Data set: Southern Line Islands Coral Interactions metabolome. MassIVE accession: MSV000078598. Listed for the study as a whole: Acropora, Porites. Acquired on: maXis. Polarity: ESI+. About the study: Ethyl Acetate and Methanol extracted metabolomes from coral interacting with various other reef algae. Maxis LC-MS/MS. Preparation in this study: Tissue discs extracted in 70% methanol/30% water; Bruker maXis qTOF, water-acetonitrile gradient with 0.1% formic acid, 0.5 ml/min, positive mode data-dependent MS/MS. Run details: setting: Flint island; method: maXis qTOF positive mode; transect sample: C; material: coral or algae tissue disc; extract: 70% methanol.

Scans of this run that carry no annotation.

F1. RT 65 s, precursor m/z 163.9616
<peaks>
> 97.9549 [1000]
> 103.9499 [354]
> 118.0583 [396]
> 163.9590 [500]
</peaks>

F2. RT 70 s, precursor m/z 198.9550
<peaks>
> 91.0502 [411]
> 116.9751 [794]
> 120.9587 [393]
> 126.0349 [286]
> 135.9357 [357]
> 136.9727 [322]
> 138.9519 [786]
> 140.9578 [786]
> 146.9097 [518]
> 156.9615 [1000]
> 157.9566 [562]
> 158.9613 [393]
> 160.0171 [196]
> 162.9842 [286]
> 170.9567 [384]
> 174.9719 [706]
> 176.9811 [420]
> 192.9761 [295]
</peaks>

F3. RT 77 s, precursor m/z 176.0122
<peaks>
> 94.8980 [180]
> 101.9445 [213]
> 111.0082 [180]
> 117.9934 [273]
> 120.9579 [688]
> 122.9458 [262]
> 129.0696 [251]
> 134.9743 [301]
> 138.9502 [1000]
> 148.0724 [202]
> 148.9501 [202]
> 152.9586 [295]
> 154.9789 [191]
> 156.9376 [186]
> 156.9601 [503]
> 158.9643 [344]
> 164.9569 [219]
> 168.9636 [208]
</peaks>

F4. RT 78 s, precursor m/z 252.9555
<peaks>
> 116.9234 [245]
> 128.9859 [271]
> 134.9443 [626]
> 138.9552 [335]
> 157.1197 [361]
> 158.9312 [232]
> 166.9595 [303]
> 177.9017 [264]
> 178.9226 [277]
> 191.9388 [329]
> 194.9619 [239]
> 198.9307 [374]
> 214.9323 [368]
> 216.9444 [1000]
> 216.9726 [348]
> 218.8825 [239]
> 234.9440 [709]
> 236.9598 [277]
</peaks>

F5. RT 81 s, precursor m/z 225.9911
<peaks>
> 98.9662 [581]
> 100.9582 [398]
> 114.9537 [785]
> 116.9730 [548]
> 118.9402 [419]
> 118.9685 [591]
> 120.9596 [516]
> 123.9721 [398]
> 126.9642 [484]
> 134.9375 [559]
> 136.0682 [430]
> 148.9458 [452]
> 156.9721 [1000]
> 158.9741 [462]
> 166.9546 [699]
> 167.9101 [409]
> 177.9125 [430]
> 201.0086 [484]
</peaks>

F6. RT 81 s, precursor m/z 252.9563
<peaks>
> 110.0625 [424]
> 110.0917 [376]
> 147.9321 [304]
> 154.0982 [376]
> 160.8964 [320]
> 178.1967 [376]
> 180.9306 [312]
> 182.9334 [392]
> 183.9150 [328]
> 183.9794 [488]
> 198.9271 [1000]
> 199.9208 [376]
> 200.9212 [288]
> 204.9104 [432]
> 216.9219 [312]
> 216.9432 [320]
> 234.9474 [856]
> 235.1253 [384]
</peaks>

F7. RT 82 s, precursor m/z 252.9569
<peaks>
> 116.9149 [277]
> 143.0870 [284]
> 160.9427 [250]
> 165.9197 [304]
> 174.9857 [257]
> 178.9228 [277]
> 180.9145 [223]
> 182.9334 [365]
> 191.9225 [277]
> 198.9269 [878]
> 199.9293 [223]
> 212.9457 [243]
> 213.9198 [318]
> 216.9425 [534]
> 218.9387 [209]
> 234.9511 [1000]
> 235.9501 [588]
> 237.7759 [216]
</peaks>

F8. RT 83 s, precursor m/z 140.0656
<peaks>
> 58.3782 [1000]
</peaks>

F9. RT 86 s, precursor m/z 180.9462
<peaks>
> 72.8933 [417]
> 95.9735 [461]
> 97.9688 [714]
> 100.9303 [374]
> 101.9517 [450]
> 104.9590 [494]
> 113.9638 [1000]
> 114.9498 [461]
> 120.0827 [505]
> 123.9589 [494]
> 141.9517 [396]
> 159.9695 [352]
> 174.9831 [428]
> 176.9740 [472]
</peaks>

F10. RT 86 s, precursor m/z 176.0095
<peaks>
> 92.9018 [171]
> 106.9915 [139]
> 109.0291 [182]
> 120.9412 [163]
> 122.9505 [163]
> 129.0651 [155]
> 134.9430 [155]
> 135.9566 [163]
> 138.9482 [1000]
> 139.9511 [341]
> 140.9426 [250]
> 140.9594 [286]
> 156.9599 [397]
> 157.0000 [179]
> 157.9584 [214]
> 158.9673 [440]
> 165.9939 [163]
> 172.9980 [147]
</peaks>

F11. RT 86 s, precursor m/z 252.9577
<peaks>
> 109.0998 [186]
> 132.9540 [141]
> 164.9263 [178]
> 181.9143 [211]
> 193.9073 [240]
> 198.1319 [182]
> 198.9313 [1000]
> 199.9205 [178]
> 202.9178 [141]
> 209.9297 [182]
> 216.9314 [165]
> 218.8885 [149]
> 218.9356 [161]
> 226.0400 [178]
> 230.9261 [215]
> 234.9433 [384]
> 235.9469 [145]
> 236.9468 [231]
</peaks>

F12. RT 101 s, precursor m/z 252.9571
<peaks>
> 98.8948 [236]
> 119.0617 [236]
> 133.9081 [236]
> 134.9397 [331]
> 154.9789 [204]
> 194.9425 [217]
> 195.9053 [178]
> 198.9310 [1000]
> 199.9265 [210]
> 202.9462 [318]
> 208.9215 [248]
> 216.9376 [414]
> 218.9326 [268]
> 234.9416 [242]
> 236.1181 [204]
> 236.9490 [261]
> 238.9126 [198]
> 239.9321 [287]
</peaks>
